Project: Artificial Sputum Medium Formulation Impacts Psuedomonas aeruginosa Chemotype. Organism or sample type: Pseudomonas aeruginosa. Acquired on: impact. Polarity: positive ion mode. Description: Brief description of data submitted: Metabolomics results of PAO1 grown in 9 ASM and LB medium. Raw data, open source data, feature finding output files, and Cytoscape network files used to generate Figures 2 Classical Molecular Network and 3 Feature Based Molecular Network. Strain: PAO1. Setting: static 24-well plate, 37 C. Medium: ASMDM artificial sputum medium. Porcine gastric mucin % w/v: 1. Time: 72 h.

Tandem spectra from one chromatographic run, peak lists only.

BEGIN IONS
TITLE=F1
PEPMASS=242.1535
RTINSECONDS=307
81.0685 47
98.9748 976
99.9779 78
116.9855 133
140.0005 53
158.0614 65
158.9992 57
159.0673 999
160.0740 128
172.0759 331
184.0758 310
185.0839 212
198.0910 111
242.1535 762
END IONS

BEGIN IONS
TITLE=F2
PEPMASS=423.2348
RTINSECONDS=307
122.0701 60
124.0857 73
152.0554 87
165.1078 62
177.1643 62
194.1518 62
196.0647 62
199.1029 79
240.2301 129
300.1262 64
304.1516 73
312.1215 67
325.0810 78
423.2350 999
END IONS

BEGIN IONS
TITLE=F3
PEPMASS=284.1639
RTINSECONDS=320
132.0454 90
146.0582 114
158.0603 677
159.0671 999
160.0722 97
162.0530 137
172.0758 452
175.0620 629
184.0749 381
185.0797 102
186.0914 100
196.0742 195
198.0909 301
284.1641 692
END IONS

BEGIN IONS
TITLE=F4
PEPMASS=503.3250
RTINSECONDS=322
159.0673 14
210.0782 13
242.1529 79
243.1572 10
244.1686 999
245.1726 169
246.1760 14
260.1638 757
261.1674 123
262.1699 14
END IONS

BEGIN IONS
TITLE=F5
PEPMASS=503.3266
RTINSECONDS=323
210.0787 12
242.1538 68
243.1579 15
244.1690 999
245.1724 159
246.1752 12
260.1639 800
261.1675 133
262.1686 14
END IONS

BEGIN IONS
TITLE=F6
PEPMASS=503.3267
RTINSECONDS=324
159.0673 13
242.1534 91
243.1579 17
244.1694 999
245.1725 186
246.1761 13
260.1642 824
261.1673 148
262.1712 11
END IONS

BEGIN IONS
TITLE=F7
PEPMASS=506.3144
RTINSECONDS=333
210.0789 344
211.0840 84
212.0942 258
236.0926 200
245.1719 50
250.1114 105
251.1178 57
277.2167 52
295.2283 102
421.2124 54
449.2457 76
450.2484 54
491.2947 77
506.3139 999
END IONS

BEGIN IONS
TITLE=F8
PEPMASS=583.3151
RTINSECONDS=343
260.1665 19
268.0959 216
268.1719 17
269.1009 46
270.1843 999
271.1883 187
272.1956 14
314.1369 33
315.1426 17
336.1212 25
END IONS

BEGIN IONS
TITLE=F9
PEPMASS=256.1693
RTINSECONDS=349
146.0593 189
159.0678 961
160.0755 80
172.0753 410
173.0814 87
174.0547 129
175.0616 494
184.0751 458
185.0826 276
186.0543 999
186.0895 91
188.0702 130
202.0871 81
256.1692 847
END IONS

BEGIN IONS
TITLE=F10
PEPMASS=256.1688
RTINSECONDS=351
146.0598 209
159.0675 999
160.0731 111
172.0751 551
173.0826 60
174.0548 99
175.0617 548
184.0755 522
185.0828 449
186.0544 959
186.0906 162
188.0690 150
200.0707 68
256.1689 891
END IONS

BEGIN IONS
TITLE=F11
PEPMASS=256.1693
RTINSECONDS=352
146.0599 123
159.0678 999
168.0817 72
172.0756 466
173.0823 72
174.0543 83
175.0628 272
184.0752 604
185.0828 370
186.0545 642
186.0894 148
188.0702 99
202.0866 71
256.1693 913
END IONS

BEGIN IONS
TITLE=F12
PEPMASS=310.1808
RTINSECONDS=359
146.0619 63
156.0755 62
158.0602 349
159.0648 125
160.0715 72
183.0702 61
184.0767 716
185.0818 125
186.0546 999
187.0576 88
198.0918 56
200.1087 77
201.0789 123
310.1784 313
END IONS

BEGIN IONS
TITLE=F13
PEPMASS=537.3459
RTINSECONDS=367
268.1682 942
269.1719 188
270.1837 999
271.1873 145
490.1401 11
END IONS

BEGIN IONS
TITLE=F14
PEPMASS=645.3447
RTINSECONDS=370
86.0978 133
101.0714 94
183.1018 77
245.1139 83
268.1702 75
315.1050 220
335.2203 132
353.2289 500
354.2305 126
475.2154 250
499.2794 126
510.1151 77
636.8497 74
645.3470 999
END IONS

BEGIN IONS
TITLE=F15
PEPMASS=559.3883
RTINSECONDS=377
270.1844 272
271.1881 60
272.2000 999
273.2044 201
274.2080 13
288.1946 881
289.1989 187
290.2036 22
292.1665 23
294.1842 14
END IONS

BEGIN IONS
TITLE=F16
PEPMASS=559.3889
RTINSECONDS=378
270.1849 322
271.1881 61
272.2001 991
273.2040 193
274.2063 24
288.1951 999
289.1986 192
290.2023 24
292.1672 23
294.1831 16
END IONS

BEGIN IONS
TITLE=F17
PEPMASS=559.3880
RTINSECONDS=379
270.1850 407
271.1885 90
272.2000 999
273.2038 231
274.2087 24
288.1950 960
289.1987 199
290.2009 35
292.1668 57
294.1833 27
END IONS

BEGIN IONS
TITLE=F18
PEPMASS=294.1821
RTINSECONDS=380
95.0841 121
159.0676 999
160.0758 106
172.0748 718
173.0792 112
183.0682 117
184.0750 321
185.0810 298
198.0905 205
210.0894 135
211.1009 97
225.1160 98
226.1233 95
294.1824 262
END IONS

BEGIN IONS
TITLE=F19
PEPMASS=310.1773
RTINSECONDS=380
156.0827 72
158.0590 533
159.0692 135
160.0713 88
172.0751 165
175.0622 119
184.0751 618
185.0820 126
186.0549 999
198.0914 128
200.0710 98
201.0792 154
210.0882 71
293.2103 148
END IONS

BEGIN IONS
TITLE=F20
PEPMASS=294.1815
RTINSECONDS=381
156.0799 82
159.0677 999
160.0727 134
172.0752 238
183.0662 255
184.0746 379
185.0822 267
186.0912 66
197.0839 69
198.0907 395
199.0970 90
210.0891 76
211.0956 86
294.1827 255
END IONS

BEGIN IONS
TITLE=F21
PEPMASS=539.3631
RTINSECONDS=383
270.1847 999
271.1879 151
272.2001 563
273.2037 43
END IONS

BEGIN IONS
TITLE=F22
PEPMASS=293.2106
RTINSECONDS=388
159.0669 999
160.0747 57
172.0749 130
173.0816 82
183.0664 95
184.0747 376
185.0831 245
186.0902 58
196.0766 114
198.0912 125
211.0993 56
212.1098 68
224.1068 67
293.2111 101
END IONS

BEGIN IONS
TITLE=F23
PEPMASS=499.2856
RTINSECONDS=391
183.0956 204
184.0739 247
185.0753 57
187.0556 52
211.0866 157
211.1304 262
232.0617 56
260.1667 50
329.1577 162
330.1680 89
353.2287 301
354.2336 117
357.1867 206
499.2868 999
END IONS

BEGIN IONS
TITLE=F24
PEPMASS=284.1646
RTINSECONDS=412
146.0607 430
147.0632 73
174.0551 379
175.0622 911
176.0676 67
186.0543 999
188.0706 230
199.0629 174
200.0705 260
201.0768 69
202.0871 137
212.0696 96
226.0863 145
284.1656 481
END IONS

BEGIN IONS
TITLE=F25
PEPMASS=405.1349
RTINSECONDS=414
110.0577 47
135.1150 63
181.0774 49
182.0830 45
192.1402 61
197.0707 438
198.0773 91
199.0813 51
209.0721 999
210.0770 184
236.1195 43
306.2852 53
388.1325 79
405.1387 177
END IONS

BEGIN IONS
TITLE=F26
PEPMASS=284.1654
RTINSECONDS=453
146.0615 381
147.0690 74
154.0637 73
174.0539 184
175.0624 616
176.0696 87
186.0559 999
188.0742 163
198.0920 67
199.0641 215
200.0714 127
212.0721 85
226.0885 89
284.1662 483
END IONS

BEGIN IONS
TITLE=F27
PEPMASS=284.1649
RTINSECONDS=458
146.0613 409
147.0676 127
160.0382 68
174.0552 532
175.0625 974
186.0541 999
188.0715 110
199.0621 422
200.0713 169
201.0800 115
202.0878 129
212.0723 147
226.0863 71
284.1650 599
END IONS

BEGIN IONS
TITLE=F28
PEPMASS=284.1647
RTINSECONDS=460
146.0597 415
147.0674 70
174.0545 413
175.0633 941
176.0710 76
184.0755 71
186.0551 999
187.0590 131
188.0723 196
199.0630 400
200.0696 155
201.0770 105
212.0706 80
284.1651 474
END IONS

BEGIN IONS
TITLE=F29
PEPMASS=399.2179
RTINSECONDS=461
125.0698 69
143.0077 86
158.0047 116
159.0087 999
160.0112 164
221.1595 73
255.2042 102
303.2027 66
309.1531 69
311.2893 82
313.1827 797
314.1831 92
395.7224 72
399.2199 601
END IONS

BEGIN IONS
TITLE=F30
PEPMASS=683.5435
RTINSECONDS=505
103.1230 50
161.1298 60
210.0779 118
252.0644 120
260.1675 80
272.1983 46
298.0926 45
298.1824 48
310.1030 63
350.2154 97
353.2662 999
354.2712 153
419.1234 50
681.4017 62
END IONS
